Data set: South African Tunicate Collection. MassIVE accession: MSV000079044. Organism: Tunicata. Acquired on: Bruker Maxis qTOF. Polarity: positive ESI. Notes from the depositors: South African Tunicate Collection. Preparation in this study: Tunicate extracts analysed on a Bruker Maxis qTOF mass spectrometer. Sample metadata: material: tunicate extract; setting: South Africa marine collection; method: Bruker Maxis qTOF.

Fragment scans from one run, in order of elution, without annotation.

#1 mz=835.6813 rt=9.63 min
[98.981,5]; [184.074,100]; [199.149,6]; [204.085,4]; [221.178,4]
[250.176,10]; [275.167,7]; [332.717,6]; [376.253,6]; [393.319,7]
[408.309,9]; [435.261,4]; [445.361,11]; [450.429,4]; [465.340,5]
[564.509,6]; [576.575,6]; [646.911,6]; [685.942,6]; [686.077,6]
[687.781,6]; [832.502,5]; [833.519,5]; [833.570,14]; [835.682,17]

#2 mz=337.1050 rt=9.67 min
[121.104,4]; [196.986,6]; [211.143,5]; [253.052,5]; [281.248,4]
[298.223,5]; [299.239,4]; [303.234,5]; [318.271,4]; [319.137,5]
[319.289,5]; [335.294,5]; [337.105,100]

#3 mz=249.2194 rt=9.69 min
[91.064,9]; [99.085,17]; [107.085,13]; [123.867,13]; [125.096,10]
[135.122,9]; [137.096,15]; [141.130,12]; [165.131,13]; [194.135,13]
[247.201,18]; [247.243,9]; [249.222,100]

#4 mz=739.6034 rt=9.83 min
[99.083,2]; [163.072,1]; [171.950,2]; [184.073,17]; [185.076,2]
[186.078,1]; [234.185,2]; [271.081,3]; [287.121,2]; [311.290,3]
[335.190,2]; [379.311,2]; [380.259,2]; [381.237,1]; [381.298,100]
[382.302,25]; [383.208,2]; [383.301,6]; [385.238,6]; [385.349,2]
[403.319,1]; [560.435,2]; [650.468,2]; [708.512,2]; [724.531,3]
[736.571,2]; [737.514,2]; [737.575,3]

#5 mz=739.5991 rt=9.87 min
[168.032,6]; [168.080,9]; [184.072,63]; [209.076,6]; [253.080,6]
[271.097,10]; [329.031,7]; [339.191,7]; [340.303,5]; [361.273,6]
[381.299,100]; [382.301,13]; [383.305,11]; [385.234,30]; [432.267,8]
[444.288,7]; [558.391,6]; [562.481,11]; [563.438,6]; [563.488,9]
[703.512,7]; [720.468,8]; [724.534,13]; [733.891,7]; [735.568,8]
[737.499,9]; [737.568,7]; [739.607,8]

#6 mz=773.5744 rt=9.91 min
[117.986,5]; [150.095,5]; [155.018,8]; [168.080,20]; [184.074,100]
[185.079,4]; [189.163,5]; [209.198,6]; [290.251,5]; [301.151,4]
[307.237,6]; [308.264,5]; [352.189,5]; [519.269,4]; [589.564,5]
[590.512,8]; [591.513,9]; [591.562,10]; [592.586,6]; [596.376,5]
[603.547,5]; [753.575,6]; [754.545,5]; [755.579,7]; [770.321,5]
[770.612,5]; [771.563,4]; [773.572,5]

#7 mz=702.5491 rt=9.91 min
[109.099,7]; [184.075,100]; [185.034,10]; [185.080,14]; [256.204,8]
[311.263,5]; [313.275,8]; [325.269,11]; [337.106,20]; [342.240,6]
[358.329,10]; [363.195,7]; [405.297,8]; [413.295,7]; [429.089,6]
[485.386,8]; [526.735,9]; [563.514,7]; [565.502,6]; [699.485,6]
[700.350,7]; [700.405,6]; [700.459,5]; [700.916,6]; [702.552,21]

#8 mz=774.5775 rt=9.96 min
[126.054,4]; [133.133,5]; [137.077,5]; [150.067,8]; [168.079,26]
[169.086,4]; [184.074,100]; [185.079,7]; [186.092,4]; [204.083,7]
[246.224,5]; [313.125,5]; [317.926,4]; [325.287,5]; [340.141,5]
[515.297,4]; [541.478,4]; [589.561,12]; [590.508,15]; [590.560,7]
[591.516,6]; [591.573,7]; [596.430,5]; [754.531,5]; [770.602,4]
[771.597,5]; [772.597,5]; [774.586,12]

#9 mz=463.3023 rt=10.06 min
[95.087,4]; [123.115,4]; [163.098,5]; [250.205,4]; [305.131,5]
[374.301,4]; [388.289,4]; [452.798,3]; [461.309,3]; [461.356,4]
[461.400,4]; [463.303,100]

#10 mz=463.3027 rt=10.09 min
[136.114,2]; [141.059,4]; [145.098,5]; [153.129,4]; [167.085,2]
[184.075,5]; [192.040,3]; [210.136,4]; [210.185,4]; [220.114,3]
[240.140,3]; [242.144,3]; [423.318,2]; [443.346,2]; [455.373,3]
[460.356,2]; [463.302,100]

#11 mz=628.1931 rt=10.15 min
[149.051,11]; [223.064,51]; [224.062,26]; [225.044,22]; [241.074,14]
[243.077,11]; [267.001,11]; [280.158,12]; [281.053,10]; [282.049,11]
[285.009,31]; [286.009,14]; [297.081,24]; [299.061,40]; [341.017,16]
[355.070,67]; [356.074,35]; [357.068,18]; [359.027,21]; [371.101,100]
[372.104,30]; [373.098,25]; [374.094,13]; [429.089,13]; [445.121,21]
[446.122,19]; [605.932,11]; [624.492,11]

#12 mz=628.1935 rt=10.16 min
[149.049,16]; [207.032,12]; [211.012,10]; [223.063,55]; [225.044,38]
[226.044,15]; [267.002,23]; [268.010,16]; [281.053,17]; [282.050,11]
[283.043,14]; [285.010,40]; [287.010,11]; [297.079,21]; [299.061,42]
[341.022,16]; [355.070,62]; [356.075,15]; [357.066,18]; [359.027,12]
[360.030,11]; [371.102,100]; [372.102,56]; [373.097,11]; [429.085,14]
[445.122,12]; [626.480,17]; [626.585,10]

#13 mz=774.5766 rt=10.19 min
[120.054,6]; [124.999,10]; [135.122,8]; [168.079,29]; [173.115,6]
[179.188,6]; [182.078,6]; [184.074,100]; [185.075,29]; [186.071,6]
[211.112,6]; [286.105,6]; [309.864,6]; [337.096,7]; [364.311,5]
[444.427,6]; [490.323,6]; [589.565,7]; [590.504,12]; [591.523,14]
[591.577,18]; [592.529,9]; [592.571,11]; [679.551,6]; [754.218,6]
[757.116,6]; [771.597,10]; [774.576,25]

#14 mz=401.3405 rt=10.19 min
[109.100,5]; [119.091,6]; [123.112,5]; [135.114,12]; [145.104,5]
[147.116,9]; [157.102,5]; [159.115,6]; [161.093,10]; [171.117,13]
[173.133,17]; [175.110,7]; [183.124,6]; [184.074,11]; [193.161,7]
[288.204,7]; [383.329,11]; [384.329,6]; [399.330,5]; [401.342,100]

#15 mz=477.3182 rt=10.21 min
[95.091,8]; [184.073,9]; [236.127,9]; [237.223,9]; [387.251,7]
[435.325,10]; [440.358,7]; [448.448,7]; [460.443,11]; [462.426,5]
[474.469,7]; [475.436,6]; [475.468,10]; [477.319,100]

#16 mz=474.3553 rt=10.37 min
[104.086,3]; [109.103,3]; [112.119,3]; [121.100,3]; [153.054,5]
[154.055,5]; [164.113,3]; [171.065,8]; [184.076,4]; [187.128,3]
[250.106,3]; [251.048,3]; [253.068,3]; [273.260,5]; [299.237,3]
[306.198,3]; [362.193,4]; [362.230,8]; [363.233,8]; [364.232,5]
[397.351,4]; [404.724,3]; [415.362,4]; [417.281,3]; [431.792,3]
[471.897,4]; [472.340,4]; [474.355,100]

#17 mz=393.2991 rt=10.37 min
[133.101,4]; [149.024,61]; [150.027,14]; [151.032,3]; [167.032,15]
[181.100,3]; [195.116,4]; [195.242,5]; [197.154,4]; [229.169,5]
[233.224,5]; [242.165,4]; [267.178,4]; [268.177,4]; [279.156,6]
[347.300,3]; [375.306,5]; [391.199,5]; [391.283,17]; [391.324,4]
[393.296,100]

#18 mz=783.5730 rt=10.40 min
[104.106,2]; [109.099,3]; [168.078,2]; [171.006,3]; [184.073,20]
[281.172,2]; [282.176,2]; [301.140,7]; [308.695,2]; [342.308,2]
[391.279,10]; [392.290,3]; [392.929,2]; [393.297,100]; [394.300,27]
[394.358,2]; [395.302,2]; [396.294,2]; [397.315,2]; [413.266,52]
[414.270,18]; [415.271,4]; [474.353,3]; [502.287,2]; [630.422,2]
[779.626,2]; [780.626,2]; [781.604,3]

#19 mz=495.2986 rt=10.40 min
[123.116,8]; [184.066,5]; [245.198,5]; [255.132,5]; [306.145,5]
[316.291,5]; [369.304,5]; [430.450,4]; [462.478,7]; [492.214,5]
[492.395,5]; [493.381,4]; [493.448,4]; [495.296,100]

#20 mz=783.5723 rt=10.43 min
[153.126,2]; [168.078,3]; [171.008,3]; [184.075,20]; [185.078,3]
[189.018,2]; [203.152,2]; [279.157,3]; [301.141,13]; [302.148,3]
[337.118,2]; [391.282,71]; [392.105,2]; [392.286,23]; [393.297,43]
[394.300,9]; [395.297,2]; [411.325,2]; [413.266,100]; [414.270,35]
[415.274,8]; [552.347,2]; [577.465,2]; [653.449,2]; [779.631,4]
[780.636,3]; [781.576,2]; [781.631,4]

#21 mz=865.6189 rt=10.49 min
[152.158,8]; [184.073,27]; [185.080,6]; [308.276,8]; [320.260,9]
[343.303,8]; [428.263,9]; [463.220,6]; [486.363,9]; [549.357,7]
[663.995,9]; [862.556,8]; [862.650,9]; [863.599,18]; [863.645,12]
[865.618,100]

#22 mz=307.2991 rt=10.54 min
[107.084,4]; [164.868,5]; [195.175,4]; [209.185,5]; [284.184,6]
[304.304,6]; [305.153,9]; [305.249,5]; [305.299,23]; [307.300,100]

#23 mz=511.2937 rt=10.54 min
[179.182,6]; [184.073,7]; [232.136,7]; [329.305,5]; [331.724,8]
[332.341,9]; [334.310,6]; [444.464,5]; [494.927,7]; [497.880,8]
[508.464,7]; [508.507,12]; [509.366,8]; [509.403,9]; [511.296,100]

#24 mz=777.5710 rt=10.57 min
[123.086,9]; [168.080,35]; [184.074,100]; [185.081,11]; [208.177,7]
[263.248,7]; [265.194,7]; [304.222,7]; [318.315,8]; [323.286,6]
[333.173,7]; [337.110,9]; [432.280,8]; [441.303,5]; [590.509,9]
[591.520,9]; [591.569,11]; [617.543,6]; [647.491,7]; [743.588,6]
[774.473,10]; [774.540,8]; [774.588,10]; [774.631,8]; [775.499,9]
[775.544,9]; [775.600,12]; [777.570,57]

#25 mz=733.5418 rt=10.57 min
[109.110,5]; [124.998,5]; [131.087,5]; [181.050,9]; [184.073,36]
[185.076,12]; [207.066,6]; [253.075,5]; [325.272,4]; [339.295,7]
[396.229,5]; [397.281,5]; [466.287,9]; [493.945,5]; [549.538,8]
[579.373,6]; [592.543,5]; [614.638,5]; [663.475,5]; [715.602,6]
[716.544,5]; [720.532,6]; [730.511,5]; [731.501,6]; [731.553,8]
[731.600,9]; [731.674,7]; [733.539,100]

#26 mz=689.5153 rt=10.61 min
[184.074,20]; [201.122,6]; [219.209,5]; [284.156,5]; [337.231,5]
[338.330,8]; [347.256,7]; [350.231,5]; [355.068,7]; [355.154,5]
[477.366,15]; [480.348,4]; [514.413,5]; [522.338,6]; [547.495,5]
[558.308,7]; [632.443,6]; [633.612,7]; [656.405,8]; [657.563,9]
[685.421,5]; [685.949,6]; [686.410,6]; [686.532,5]; [686.595,7]
[687.490,11]; [687.595,16]; [689.517,100]

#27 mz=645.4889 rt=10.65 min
[95.090,5]; [97.100,14]; [109.105,7]; [123.117,5]; [133.085,7]
[179.180,5]; [267.190,7]; [291.818,7]; [303.314,6]; [307.294,13]
[308.300,5]; [312.324,8]; [320.210,5]; [333.169,5]; [341.286,8]
[381.368,6]; [438.372,5]; [451.371,8]; [471.387,5]; [516.350,6]
[547.492,7]; [561.405,8]; [599.400,7]; [609.496,7]; [626.514,5]
[641.543,8]; [642.461,7]; [645.491,100]

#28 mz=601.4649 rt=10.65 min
[163.083,7]; [171.120,6]; [175.110,6]; [179.186,6]; [214.160,5]
[322.159,5]; [322.191,6]; [342.205,7]; [388.251,7]; [415.262,7]
[421.384,13]; [424.369,5]; [425.382,6]; [435.375,6]; [441.267,4]
[449.716,6]; [463.404,6]; [564.452,6]; [598.402,4]; [599.355,7]
[599.413,10]; [599.510,10]; [599.562,10]; [601.463,100]

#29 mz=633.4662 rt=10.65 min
[109.102,7]; [142.936,8]; [151.184,9]; [180.178,9]; [184.074,12]
[248.182,8]; [249.164,7]; [262.178,12]; [315.130,9]; [367.325,6]
[377.820,8]; [457.394,7]; [466.470,9]; [509.419,10]; [521.296,6]
[522.313,7]; [564.562,8]; [577.462,6]; [630.327,6]; [630.394,6]
[630.494,6]; [630.546,9]; [630.615,6]; [631.450,16]; [631.550,8]
[633.469,100]

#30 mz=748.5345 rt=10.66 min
[95.099,6]; [168.081,7]; [177.160,6]; [179.109,6]; [182.193,6]
[184.074,100]; [185.076,8]; [186.071,5]; [217.027,6]; [250.115,6]
[338.273,8]; [342.241,5]; [430.133,6]; [491.340,5]; [498.311,5]
[529.372,7]; [553.354,5]; [563.535,6]; [564.553,6]; [621.516,6]
[686.492,5]; [717.554,7]; [731.986,6]; [745.492,14]; [745.589,8]
[746.482,12]; [746.606,10]; [748.534,48]
